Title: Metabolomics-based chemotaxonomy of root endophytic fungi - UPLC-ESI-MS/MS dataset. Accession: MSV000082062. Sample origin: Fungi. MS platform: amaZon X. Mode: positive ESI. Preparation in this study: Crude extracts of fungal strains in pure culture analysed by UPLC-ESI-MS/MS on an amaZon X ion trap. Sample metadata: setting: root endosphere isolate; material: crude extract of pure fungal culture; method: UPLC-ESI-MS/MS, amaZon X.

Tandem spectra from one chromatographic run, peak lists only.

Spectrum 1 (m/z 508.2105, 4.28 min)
160.1151 <66>
190.0137 <41>
191.0530 <39>
192.0778 <155>
206.0220 <106>
296.0811 <50>
313.9824 <96>
315.0415 <35>
330.0060 <156>
331.0227 <73>
332.0715 <123>
333.0991 <46>
348.0079 <148>
349.0458 <115>
364.9717 <51>
366.0573 <607>
366.8711 <43>
367.1182 <97>
428.0810 <152>
429.0638 <59>
435.9289 <34>
444.0131 <62>
445.1454 <68>
446.0648 <207>
446.9177 <35>
455.0601 <35>
462.1438 <35>
464.0317 <68>
472.0859 <458>
473.0700 <79>
474.1862 <47>
480.0395 <41>
489.0736 <86>
490.0650 <999>
491.0656 <309>
492.0984 <220>

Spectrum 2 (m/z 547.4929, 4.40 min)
177.0612 <699>
221.0119 <405>
265.0529 <769>
283.0734 <439>
308.8972 <690>
327.1718 <639>
338.0845 <300>
353.1602 <438>
369.8031 <430>
389.3032 <399>
397.1353 <362>
420.0698 <343>
437.9913 <318>
440.2720 <478>
441.1969 <591>
442.2098 <320>
446.9285 <303>
454.0530 <341>
459.1772 <971>
491.7718 <459>
500.8966 <308>
502.9075 <415>
503.2025 <821>
504.2607 <300>
510.3320 <547>
511.0360 <298>
513.1328 <443>
518.5712 <715>
520.4594 <300>
528.1107 <999>
528.9008 <964>
529.1047 <904>
529.7225 <424>
531.1234 <795>
531.3021 <524>
539.1868 <354>

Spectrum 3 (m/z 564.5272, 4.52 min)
177.0623 <42>
209.1368 <38>
253.9951 <45>
322.1843 <111>
335.0243 <28>
435.2783 <245>
436.0409 <29>
448.3132 <27>
459.0714 <38>
473.9819 <28>
476.1711 <28>
487.4626 <26>
499.9993 <51>
501.0219 <121>
501.9055 <25>
502.2006 <54>
503.1279 <135>
504.2888 <41>
518.9042 <36>
520.0446 <48>
525.0740 <32>
525.4442 <39>
528.9630 <81>
532.8165 <34>
534.6085 <49>
535.8890 <42>
542.3830 <29>
544.8832 <85>
545.1439 <47>
545.8063 <51>
546.0995 <73>
547.2189 <999>
548.2881 <615>
549.3096 <32>
555.4156 <40>
556.0483 <29>

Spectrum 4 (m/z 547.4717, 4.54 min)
177.0177 <303>
342.9910 <300>
346.9909 <205>
412.0551 <297>
413.0359 <202>
430.1191 <185>
431.1042 <244>
440.1179 <260>
460.1164 <245>
470.7093 <336>
475.0654 <450>
483.1563 <372>
485.0831 <183>
486.9144 <185>
493.1444 <185>
497.8581 <375>
500.8030 <230>
501.7998 <253>
502.1232 <266>
502.9128 <319>
505.9090 <432>
513.0812 <307>
513.9874 <355>
523.9685 <239>
525.6636 <286>
526.3832 <228>
527.9275 <458>
528.2597 <673>
528.9933 <999>
529.4927 <332>
530.0466 <557>
530.2825 <319>
530.7473 <233>
530.9746 <592>
531.1460 <250>
533.6780 <206>

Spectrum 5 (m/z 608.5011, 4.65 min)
220.9672 <96>
310.1650 <49>
315.0950 <999>
316.1205 <157>
328.9715 <50>
334.1571 <57>
335.2643 <55>
337.0761 <90>
351.0806 <50>
365.0991 <48>
441.1683 <48>
479.8335 <49>
481.3665 <55>
484.0802 <59>
534.7885 <67>
543.6909 <67>
544.0526 <80>
545.0856 <100>
546.9589 <122>
551.2342 <50>
552.1948 <52>
561.8574 <47>
563.0043 <67>
566.8036 <62>
571.0618 <65>
576.2046 <70>
581.2562 <52>
585.7733 <65>
588.7242 <83>
588.9846 <127>
589.1708 <67>
589.6237 <62>
590.0378 <139>
591.2156 <993>
592.1975 <346>
593.1335 <84>

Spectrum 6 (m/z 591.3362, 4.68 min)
221.0121 <245>
253.9491 <379>
321.1599 <258>
321.8344 <252>
334.0490 <243>
419.1404 <247>
441.1090 <492>
512.0384 <271>
527.0380 <534>
528.0912 <902>
529.0479 <286>
529.2890 <303>
533.9908 <338>
536.2094 <301>
541.6793 <477>
543.7418 <393>
544.0865 <353>
544.9514 <498>
546.0032 <340>
547.3535 <243>
551.6154 <253>
552.8988 <322>
553.9329 <586>
554.7543 <258>
555.9886 <587>
557.0439 <257>
568.4647 <441>
571.9579 <673>
572.2762 <273>
572.9861 <999>
574.0790 <922>
574.6564 <632>
574.9532 <722>
579.4915 <307>
581.0844 <459>
583.4536 <243>

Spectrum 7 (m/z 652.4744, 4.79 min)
244.0615 <184>
291.0527 <74>
292.9909 <84>
315.1097 <94>
329.1263 <362>
331.1719 <384>
345.0558 <712>
346.1177 <170>
373.0923 <90>
428.2141 <75>
440.1178 <131>
441.9961 <74>
501.1935 <66>
545.1159 <67>
548.6156 <72>
587.6198 <74>
588.9453 <110>
592.4883 <119>
598.2662 <69>
607.7760 <121>
610.2466 <108>
613.1550 <72>
614.3550 <71>
624.5352 <91>
627.4212 <131>
632.9449 <98>
634.0898 <110>
634.7012 <76>
635.2905 <999>
636.1352 <194>
636.3976 <82>
637.1937 <74>
644.6794 <83>
645.8386 <206>
646.1069 <105>
646.8269 <95>

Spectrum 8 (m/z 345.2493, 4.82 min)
137.0844 <132>
203.0655 <155>
207.0242 <710>
216.9536 <321>
229.1208 <644>
254.0602 <250>
258.1306 <175>
278.0533 <977>
283.0678 <200>
284.0881 <137>
285.0667 <312>
286.0039 <373>
286.8804 <193>
298.2738 <227>
307.0508 <127>
308.1256 <163>
309.0334 <181>
309.1938 <128>
310.1469 <197>
315.9124 <276>
323.0221 <234>
325.9337 <165>
326.8063 <141>
327.0929 <999>
328.0461 <130>
328.2632 <316>
329.2416 <248>
334.2462 <130>
334.9689 <155>

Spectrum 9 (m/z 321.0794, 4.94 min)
113.0952 <73>
137.0737 <22>
151.0664 <128>
173.0218 <15>
183.9593 <28>
189.0190 <19>
189.9964 <90>
191.0979 <66>
191.9339 <38>
203.0217 <44>
207.0529 <217>
208.0191 <43>
215.0794 <22>
216.9603 <52>
218.0207 <30>
222.0527 <17>
227.0325 <48>
229.0591 <22>
231.0726 <26>
234.9453 <31>
235.1035 <24>
243.0264 <166>
244.0914 <24>
252.9199 <22>
261.0559 <15>
270.1157 <22>
271.0001 <999>
271.9835 <99>
286.0517 <23>
288.0836 <32>
289.0172 <963>
290.0814 <163>
291.9909 <32>
303.0174 <484>
304.0958 <52>
304.9132 <35>

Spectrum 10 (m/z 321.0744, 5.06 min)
112.9835 <37>
137.1019 <58>
151.0089 <153>
161.9889 <29>
174.0215 <30>
183.0013 <69>
185.0763 <29>
189.9804 <75>
191.0719 <42>
192.1504 <35>
207.0367 <167>
215.0889 <30>
217.0653 <62>
219.0200 <90>
221.1493 <33>
227.0961 <46>
229.0402 <95>
231.1335 <33>
235.0825 <53>
243.0138 <111>
244.0378 <84>
257.0621 <154>
259.0497 <50>
260.9665 <58>
271.0173 <704>
272.0130 <74>
275.0198 <73>
285.0248 <78>
289.0190 <999>
290.0110 <160>
291.0576 <30>
292.0769 <29>
293.0590 <244>
301.1205 <59>
302.9899 <868>
303.9906 <97>

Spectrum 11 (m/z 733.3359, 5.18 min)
345.1313 <233>
345.9823 <141>
347.0551 <236>
351.0175 <999>
422.9992 <155>
521.0004 <139>
524.9877 <244>
528.2821 <172>
537.9425 <178>
538.9188 <194>
539.5020 <153>
615.9535 <188>
618.0947 <157>
622.6475 <153>
661.0721 <145>
668.3091 <144>
669.0488 <384>
670.9958 <205>
673.5934 <144>
678.0035 <168>
683.9913 <178>
684.8478 <150>
685.6707 <159>
687.0049 <168>
690.6707 <146>
695.7313 <153>
697.0423 <418>
697.8063 <159>
698.0537 <165>
700.8701 <186>
706.8884 <183>
712.9873 <142>
713.9755 <605>
714.2639 <185>
714.9858 <769>
715.8845 <450>

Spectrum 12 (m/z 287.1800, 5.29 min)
159.1463 <20>
160.0775 <59>
162.0673 <88>
171.0746 <37>
175.0431 <33>
184.0827 <24>
185.0063 <21>
189.0330 <21>
197.0651 <25>
199.1277 <21>
200.1734 <13>
202.1468 <12>
211.0633 <99>
212.0275 <17>
212.9945 <38>
214.0301 <33>
215.0645 <15>
216.1205 <14>
225.1003 <19>
227.0476 <97>
228.0522 <378>
229.0529 <108>
231.1482 <24>
237.1095 <12>
243.0444 <16>
244.0520 <999>
245.0176 <111>
246.0680 <16>
255.9904 <42>
257.1270 <15>
259.1005 <75>
267.1598 <35>
268.1215 <24>
269.0288 <35>
270.1825 <15>
271.0388 <24>

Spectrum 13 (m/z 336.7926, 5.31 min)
115.0618 <32>
131.9856 <42>
133.1073 <35>
143.0353 <73>
145.0892 <32>
160.0843 <53>
175.0037 <140>
177.0701 <27>
189.0212 <285>
190.0369 <41>
193.0328 <44>
203.0019 <37>
205.0767 <396>
207.0760 <118>
217.0035 <48>
221.0742 <90>
222.0325 <399>
230.9930 <82>
236.0667 <92>
247.0934 <30>
249.0750 <181>
257.1000 <27>
258.9703 <24>
267.0242 <275>
268.0558 <24>
273.0312 <39>
277.0081 <95>
290.9790 <24>
299.1726 <84>
300.1198 <48>
301.1026 <57>
305.0247 <70>
317.1265 <139>
318.1068 <47>
319.0504 <999>
320.0413 <87>

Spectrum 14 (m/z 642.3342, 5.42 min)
305.1628 <96>
317.1568 <105>
320.1294 <80>
347.1000 <143>
347.9968 <79>
361.2868 <73>
373.9593 <73>
459.9868 <72>
488.0144 <88>
503.0673 <69>
504.0113 <149>
518.9019 <106>
526.0117 <141>
528.0104 <96>
532.0021 <572>
533.0824 <189>
544.0478 <122>
551.0179 <69>
554.9874 <185>
556.0273 <116>
568.0011 <201>
570.0664 <127>
570.9749 <484>
571.9912 <157>
578.0009 <185>
580.0562 <107>
587.9941 <296>
588.9901 <137>
604.9937 <91>
605.9766 <404>
607.0054 <552>
608.0072 <105>
623.0221 <189>
623.9861 <999>
624.9334 <413>
626.0222 <174>

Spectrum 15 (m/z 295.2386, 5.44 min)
135.0387 <12>
151.0424 <83>
160.1086 <11>
231.1121 <25>
258.1468 <10>
259.0578 <999>
260.0439 <115>
276.0114 <14>
277.0533 <587>
278.0556 <98>

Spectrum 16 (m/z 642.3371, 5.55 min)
305.1965 <157>
317.1695 <162>
318.1081 <141>
322.0389 <307>
344.1013 <116>
373.1264 <154>
427.2956 <177>
507.0337 <151>
513.0793 <173>
519.9180 <175>
549.9988 <136>
554.9398 <147>
561.3044 <111>
571.9513 <159>
578.1434 <201>
579.0916 <386>
579.7955 <121>
588.0173 <122>
596.2906 <110>
596.9290 <210>
597.8479 <134>
599.8517 <439>
600.9672 <162>
605.0193 <137>
606.0323 <222>
607.0071 <523>
609.9769 <145>
613.9565 <111>
618.5531 <125>
620.1664 <261>
620.6928 <137>
623.0665 <396>
624.0102 <999>
625.0490 <407>
626.0981 <270>
634.7504 <152>

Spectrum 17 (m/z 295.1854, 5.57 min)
115.0590 <15>
135.1271 <28>
151.0238 <78>
160.0717 <35>
175.0687 <18>
178.0005 <25>
178.9619 <23>
183.2079 <22>
194.2027 <17>
203.0397 <51>
213.1219 <29>
217.0493 <23>
222.1469 <24>
224.1624 <16>
227.0536 <19>
231.0310 <322>
232.0751 <57>
234.0577 <26>
235.2642 <21>
235.9873 <21>
246.9700 <19>
249.0743 <141>
250.0268 <26>
253.8963 <28>
257.9594 <25>
259.0545 <999>
260.0385 <91>
264.1417 <15>
266.0260 <16>
270.8290 <20>
275.1117 <35>
276.0061 <57>
277.0627 <886>
278.0644 <26>
279.2096 <38>
293.2413 <29>

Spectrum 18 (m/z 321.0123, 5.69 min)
147.1672 <26>
151.0346 <414>
165.0533 <25>
166.0087 <26>
169.1355 <28>
177.0832 <40>
179.0567 <58>
189.0269 <27>
191.0723 <128>
191.1985 <29>
199.0332 <22>
207.0167 <730>
208.0217 <152>
209.1165 <24>
215.0724 <58>
227.0359 <59>
228.9489 <28>
234.9986 <34>
242.9751 <156>
256.9809 <115>
259.0919 <90>
260.9601 <33>
271.0060 <425>
272.0480 <97>
272.9300 <26>
275.0607 <91>
275.9921 <32>
285.0786 <102>
287.0342 <26>
289.0153 <999>
290.0379 <174>
293.1094 <42>
301.1437 <113>
301.9447 <34>
303.0350 <175>
304.0768 <30>

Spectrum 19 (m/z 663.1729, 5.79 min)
329.0809 <71>
343.0568 <375>
344.0660 <85>
357.2033 <80>
402.0481 <44>
458.0236 <106>
459.0953 <70>
460.0309 <70>
469.0500 <102>
470.0069 <106>
471.0258 <100>
477.1472 <41>
486.0464 <423>
487.0203 <999>
488.0285 <570>
489.0490 <267>
490.0356 <81>
495.2509 <59>
503.0802 <113>
503.9398 <51>
551.2520 <167>
552.2972 <95>
601.0178 <44>
607.2798 <257>
608.3938 <106>
615.0581 <119>
616.0699 <56>
617.0440 <64>
632.9522 <148>
634.0007 <62>
635.0613 <51>
642.9788 <431>
643.9797 <270>
645.0105 <351>
646.0078 <181>
661.0105 <420>

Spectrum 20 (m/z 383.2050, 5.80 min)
175.0754 <119>
175.8031 <41>
191.0188 <307>
191.9957 <55>
203.0143 <240>
218.9905 <42>
237.0621 <58>
238.0948 <43>
249.9283 <54>
256.9904 <33>
259.0707 <33>
270.1154 <33>
276.9619 <68>
291.0538 <88>
294.0631 <72>
303.0525 <48>
317.9794 <84>
319.0075 <554>
319.9752 <166>
321.0097 <79>
331.0024 <233>
335.0027 <164>
336.0470 <35>
336.9166 <122>
337.1234 <69>
338.9592 <44>
341.0844 <38>
345.7830 <64>
346.9377 <711>
347.1037 <86>
348.0029 <176>
348.2634 <41>
348.9702 <999>
364.0045 <115>
365.0402 <227>
366.9421 <81>

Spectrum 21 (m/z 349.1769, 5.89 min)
115.1139 <11>
131.0981 <38>
143.0645 <13>
159.0190 <131>
160.0719 <40>
161.0130 <24>
162.9755 <12>
171.0286 <141>
172.0466 <14>
175.0488 <139>
176.0407 <31>
187.0095 <259>
187.9874 <39>
188.9667 <39>
198.9735 <15>
202.9731 <35>
205.1306 <10>
228.0819 <10>
265.8987 <13>
275.0503 <13>
277.0910 <30>
278.9547 <10>
293.0505 <47>
293.9952 <17>
303.0353 <218>
304.0346 <42>
313.9850 <10>
319.9835 <12>
321.0229 <256>
322.0641 <62>
328.9655 <15>
329.2004 <24>
330.0793 <14>
331.0101 <999>
332.0194 <223>
332.9839 <18>

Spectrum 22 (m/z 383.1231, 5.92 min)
121.0293 <93>
163.0004 <181>
175.0096 <342>
190.0219 <64>
191.0460 <692>
193.1716 <71>
202.9807 <314>
209.0082 <91>
227.0273 <65>
228.1118 <115>
250.1604 <102>
263.0068 <80>
279.0916 <70>
281.0898 <79>
283.0797 <122>
290.9820 <100>
293.9915 <99>
295.0717 <176>
307.0721 <129>
318.9856 <750>
319.9907 <107>
321.1523 <70>
322.0309 <98>
335.0885 <305>
335.8404 <97>
336.0236 <95>
336.9512 <108>
338.1104 <84>
338.9718 <80>
347.0211 <999>
348.0449 <129>
348.9404 <92>
363.1086 <427>
364.1682 <381>
365.0478 <548>
366.0324 <159>

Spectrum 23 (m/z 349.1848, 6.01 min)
131.0998 <18>
159.0542 <68>
160.0990 <80>
161.0268 <20>
163.0910 <29>
171.0063 <107>
174.9886 <113>
187.0272 <282>
187.9830 <18>
188.9923 <24>
198.9980 <27>
203.0811 <31>
211.1296 <16>
217.1201 <14>
219.0104 <19>
241.2585 <16>
265.0376 <29>
271.0710 <22>
280.9865 <13>
285.1727 <25>
287.0214 <14>
293.0112 <55>
294.1730 <14>
301.2436 <22>
303.0255 <208>
311.1303 <47>
313.1926 <17>
320.0573 <25>
321.0139 <189>
322.0547 <25>
329.1186 <69>
330.1509 <100>
331.0201 <999>
331.9908 <112>
340.2096 <15>
347.0544 <13>

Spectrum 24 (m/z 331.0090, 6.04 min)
157.1466 <20>
171.0663 <19>
175.1145 <21>
185.1328 <30>
187.0895 <17>
197.0122 <18>
199.0985 <50>
201.1275 <24>
203.1574 <32>
205.0376 <18>
209.1213 <18>
213.1528 <24>
225.1585 <43>
226.1904 <23>
227.1080 <51>
229.1379 <21>
237.1733 <23>
239.1125 <29>
241.1315 <42>
243.1054 <57>
245.0735 <29>
251.1547 <41>
255.1284 <52>
265.1777 <99>
269.2128 <44>
273.1415 <18>
275.1440 <27>
283.1830 <163>
284.1815 <34>
293.1462 <275>
294.1330 <83>
303.0442 <60>
311.1584 <999>
312.1537 <182>
313.1866 <76>
314.1191 <22>

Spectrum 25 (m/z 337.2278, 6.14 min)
133.0240 <70>
143.0137 <57>
160.0270 <41>
171.1752 <42>
173.0990 <158>
174.1515 <48>
185.1052 <74>
189.0394 <207>
190.0192 <47>
192.0773 <40>
199.1131 <105>
203.1126 <273>
204.1271 <46>
205.0674 <261>
207.0353 <248>
215.0966 <222>
217.1014 <59>
221.0605 <113>
222.0717 <708>
223.1046 <66>
227.1449 <42>
231.0749 <70>
247.1328 <49>
249.0190 <82>
255.1852 <40>
259.0865 <73>
267.0887 <250>
277.0502 <160>
283.0933 <44>
291.0647 <84>
301.2443 <252>
304.9764 <75>
305.2043 <41>
317.1791 <61>
319.0806 <999>
320.0540 <152>

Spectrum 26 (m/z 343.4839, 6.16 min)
149.0082 <37>
191.0458 <41>
197.1187 <37>
201.2094 <38>
203.1524 <56>
217.1476 <41>
219.0217 <39>
220.8991 <35>
244.9515 <45>
250.9728 <441>
251.9611 <59>
256.9397 <61>
261.0927 <47>
262.1081 <47>
268.9781 <42>
271.0491 <33>
278.0205 <49>
280.1724 <94>
283.0321 <999>
283.9696 <118>
284.9710 <191>
297.0385 <92>
299.9656 <35>
301.0168 <370>
301.9022 <44>
307.0761 <132>
308.2559 <37>
310.3271 <39>
311.0657 <279>
322.0261 <37>
324.0149 <180>
325.1093 <354>
326.1278 <251>
327.1798 <129>
329.0199 <42>
341.8969 <42>

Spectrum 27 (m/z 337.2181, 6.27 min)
104.1329 <17>
132.1121 <56>
133.0737 <48>
160.1126 <27>
162.0275 <17>
174.0349 <27>
185.0555 <15>
189.0371 <64>
190.0410 <48>
192.0460 <44>
203.0731 <73>
205.0958 <110>
207.0674 <301>
208.0612 <28>
212.0740 <19>
217.0501 <66>
221.0736 <93>
222.0674 <959>
223.0430 <66>
230.9872 <31>
238.0125 <21>
248.9969 <24>
258.9897 <15>
267.0212 <95>
276.1413 <17>
277.0769 <209>
278.0384 <26>
288.1281 <32>
291.1015 <113>
299.2597 <18>
304.9734 <91>
305.9923 <16>
309.0822 <15>
317.1703 <35>
319.0645 <999>
320.0638 <151>

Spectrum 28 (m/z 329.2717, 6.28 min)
121.1627 <59>
147.1590 <16>
155.1008 <23>
157.0704 <30>
165.1325 <26>
169.1151 <20>
171.1428 <18>
171.9890 <15>
195.0817 <59>
197.0992 <16>
203.0541 <23>
209.1576 <36>
213.1258 <25>
215.1023 <22>
217.1688 <22>
223.2035 <16>
229.0541 <19>
241.0677 <66>
243.1247 <22>
251.2078 <37>
253.1475 <18>
255.0911 <39>
259.0804 <19>
265.1883 <280>
266.1288 <27>
267.1532 <32>
269.1146 <28>
283.1676 <104>
284.1683 <29>
285.1865 <30>
293.1199 <160>
294.1772 <23>
297.0650 <21>
310.1380 <61>
311.1598 <999>
312.1370 <201>

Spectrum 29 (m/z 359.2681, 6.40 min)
136.9901 <243>
137.9846 <102>
145.0186 <223>
150.9503 <120>
153.0684 <278>
154.0062 <596>
165.9288 <77>
169.9905 <83>
189.1053 <118>
192.0418 <324>
202.0057 <274>
206.0411 <324>
207.0414 <999>
213.0247 <296>
213.9443 <154>
220.1176 <72>
222.0120 <82>
223.9991 <92>
226.0336 <81>
228.9665 <306>
237.0319 <235>
240.0047 <68>
240.9344 <133>
241.9151 <68>
243.0080 <77>
243.1772 <76>
256.9893 <80>
269.9971 <214>
277.8956 <123>
278.9979 <92>
285.0204 <116>
294.9644 <362>
309.9865 <496>
310.9799 <96>
327.1071 <461>
328.0056 <108>

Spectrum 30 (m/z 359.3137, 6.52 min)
137.0239 <94>
150.9725 <43>
153.0921 <35>
154.0310 <147>
167.9986 <57>
177.0687 <38>
192.0144 <36>
206.1079 <62>
207.0094 <238>
210.9602 <39>
214.0898 <37>
227.1168 <34>
229.0455 <56>
230.1172 <43>
236.9970 <53>
243.0535 <56>
253.1473 <63>
256.9955 <45>
267.0750 <77>
277.0391 <40>
286.9596 <33>
289.0841 <35>
295.0086 <112>
296.0341 <45>
299.0038 <66>
299.9836 <54>
310.0356 <999>
311.0040 <174>
315.0823 <40>
323.0858 <36>
324.2264 <50>
326.1679 <45>
327.0367 <53>
331.1431 <38>
341.2137 <223>
342.2072 <38>
